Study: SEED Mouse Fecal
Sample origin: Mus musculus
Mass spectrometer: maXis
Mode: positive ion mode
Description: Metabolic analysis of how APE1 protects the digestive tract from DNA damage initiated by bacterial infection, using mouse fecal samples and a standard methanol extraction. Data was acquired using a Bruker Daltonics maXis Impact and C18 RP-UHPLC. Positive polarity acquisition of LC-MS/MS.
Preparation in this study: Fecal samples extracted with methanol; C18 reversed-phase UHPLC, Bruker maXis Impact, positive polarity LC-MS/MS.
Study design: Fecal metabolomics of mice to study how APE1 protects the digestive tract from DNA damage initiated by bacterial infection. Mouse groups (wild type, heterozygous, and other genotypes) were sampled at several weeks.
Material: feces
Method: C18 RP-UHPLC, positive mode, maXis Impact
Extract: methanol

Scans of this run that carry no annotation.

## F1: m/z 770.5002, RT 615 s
strong (>30%): 770.4989
weak (<5%): 99.0777 117.0878 123.0389 157.1186 175.1286 389.2374 447.2804 505.3086 563.3581 621.3937 737.4830 767.4921 768.5107

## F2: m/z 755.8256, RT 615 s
strong (>30%): 755.8245
weak (<5%): 87.0416 99.0780 115.0723 117.0883 123.0386 133.0829 157.1182 175.1292 410.2468 447.2786 505.3164 563.3622 621.4059

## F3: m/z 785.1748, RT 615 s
strong (>30%): 785.1747
weak (<5%): 117.0883 233.1681 447.2816 505.3220 527.3167 563.3630 621.4061 679.4507 737.4836 741.1507 782.8495 783.1820 783.5102

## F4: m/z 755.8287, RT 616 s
strong (>30%): 755.8274
weak (<5%): 99.0786 115.0730 117.0885 123.0399 133.0837 157.1193 175.1288 233.1717 447.2816 483.2946 505.3235 512.3185 563.3671

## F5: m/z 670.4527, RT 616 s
strong (>30%): 117.0885 123.0394 175.1297 380.2404 389.2448 409.2595 419.2565 424.2652 438.2804 447.2842 453.2858 467.3006 482.3070 505.3258

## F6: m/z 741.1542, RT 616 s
strong (>30%): 741.1520
medium (5-30%): 739.4816
weak (<5%): 99.0792 115.0721 117.0883 123.0398 133.0837 137.0547 175.1289 233.1693 453.2860 475.2962 692.4554 737.4914

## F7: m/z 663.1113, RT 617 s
strong (>30%): 663.1044
weak (<5%): 108.0842 117.0891 123.0392 175.1298 181.0794 197.0754 233.1697 329.1507 389.2440 447.2836 505.3266 563.3652 621.4091

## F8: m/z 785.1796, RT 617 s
strong (>30%): 785.1784
weak (<5%): 123.0396 137.0549 447.2832 679.4487 726.1438 726.4782 737.4895 740.8144 741.1525 755.8303 782.8526 783.1858 783.5139

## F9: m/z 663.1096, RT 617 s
strong (>30%): 663.1064
weak (<5%): 99.0781 115.0740 117.0893 123.0403 175.1293 181.0812 197.0756 329.1515 389.2435 447.2866 467.3030 563.3674 621.4120

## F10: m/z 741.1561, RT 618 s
strong (>30%): 741.1542
weak (<5%): 99.0794 115.0741 117.0893 157.1186 175.1310 233.1702 389.2451 435.2499 447.2848 505.3258 621.4069 737.4943 739.4819

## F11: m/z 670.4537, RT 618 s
strong (>30%): 117.0890 123.0401 389.2461 395.2469 409.2621 424.2639 447.2857 453.2837 670.4445
medium (5-30%): 175.1299 419.2581 505.3272 511.3235 563.3655

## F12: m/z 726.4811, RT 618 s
strong (>30%): 726.4791
medium (5-30%): 722.9598
weak (<5%): 115.0743 117.0888 123.0387 157.1187 175.1303 181.0808 233.1716 389.2471 722.7120 723.2086 723.4640 724.9731

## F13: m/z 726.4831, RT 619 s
strong (>30%): 726.4810
weak (<5%): 99.0800 117.0890 123.0404 175.1303 233.1702 447.2841 453.2862 563.3714 722.7105 722.9625 723.2145 723.4677 724.9751

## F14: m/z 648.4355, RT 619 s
strong (>30%): 648.4326
weak (<5%): 108.0833 117.0897 123.0397 175.1312 329.1532 389.2468 409.2632 447.2879 505.3268 563.3708 621.4121 644.9298 645.1822

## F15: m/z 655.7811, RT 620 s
strong (>30%): 433.2699 460.2959 652.9180 653.1697 653.4206 653.6721
medium (5-30%): 373.2318 380.2407 389.2476 402.2538 409.2609 438.2820 447.2869 489.3159

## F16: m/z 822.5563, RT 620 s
strong (>30%): 818.8692 819.2045 819.5383 819.8729 822.5563
medium (5-30%): 820.2075 820.5390

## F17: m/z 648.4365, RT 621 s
strong (>30%): 648.4338
weak (<5%): 117.0901 123.0395 175.1314 329.1544 380.2414 389.2447 409.2633 438.2833 447.2881 467.3037 505.3310 563.3714 621.4130

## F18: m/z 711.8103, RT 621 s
strong (>30%): 711.8068
weak (<5%): 99.0804 115.0754 117.0899 123.0405 157.1203 175.1302 197.0759 233.1727 389.2458 446.2818 447.2879 475.2968 505.3225

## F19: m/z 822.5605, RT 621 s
strong (>30%): 818.8712 819.2061 819.5403 819.8743 822.5594
medium (5-30%): 820.2095 820.5420

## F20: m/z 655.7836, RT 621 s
strong (>30%): 117.0894 389.2447 402.2545 409.2627 431.2762 433.2760 438.2819 447.2900 460.2966 489.3181 652.9193 653.1705 653.4216 653.6732

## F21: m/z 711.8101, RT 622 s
strong (>30%): 711.8091
weak (<5%): 117.0900 123.0405 175.1309 389.2485 405.2466 409.2648 417.2607 447.2875 475.3004 505.3310 563.3753 621.4142 679.4553

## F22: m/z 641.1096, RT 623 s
strong (>30%): 117.0903 380.2426 389.2478 409.2640 409.7655 438.2845 438.7864 447.2907 467.3043 467.8073 496.3247 505.3327 563.3708 621.4137

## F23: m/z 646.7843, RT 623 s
strong (>30%): 117.0903 313.1949 329.1509 380.2428 389.2467 409.2618 438.2823 447.2903 467.3032 496.3282 496.8297 505.3295 563.3756 621.4139

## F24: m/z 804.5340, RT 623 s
strong (>30%): 804.5328
weak (<5%): 99.0798 108.0849 115.0741 117.0902 123.0410 157.1209 175.1316 233.1739 447.2841 621.4104 802.2114 802.5427 802.8776

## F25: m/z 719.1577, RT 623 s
strong (>30%): 117.0895 175.1313 380.2414 409.2638 410.2568 438.2813 439.2754 447.2870 467.3027 468.2940 496.3245 497.3183 526.3383 717.4729

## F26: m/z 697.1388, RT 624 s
strong (>30%): 697.1367
weak (<5%): 115.0758 117.0901 157.1206 175.1315 197.0756 389.2481 409.2658 424.2709 447.2904 505.3316 563.3716 621.4146 648.4396

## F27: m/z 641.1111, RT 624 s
strong (>30%): 117.0901 175.1320 380.2426 389.2480 409.2642 409.7661 438.2846 438.7868 447.2924 467.3064 467.8072 496.3267 505.3336 525.3488

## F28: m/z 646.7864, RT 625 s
strong (>30%): 117.0909 123.0406 329.1550 371.2384 380.2433 389.2493 409.2673 438.2855 447.2904 467.3060 496.3270 505.3336 563.3753 621.4155

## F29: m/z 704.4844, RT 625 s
strong (>30%): 117.0901 388.2418 389.2470 417.2632 446.2841 447.2894 475.3063 504.3241 505.3310 648.1024 648.4382 700.9539 701.2085 702.9680

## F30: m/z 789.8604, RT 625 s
strong (>30%): 789.8594
weak (<5%): 115.0749 117.0898 123.0412 157.1207 175.1299 177.1117 490.3085 563.3586 786.5233 787.0276 787.2709 787.5287 788.0218
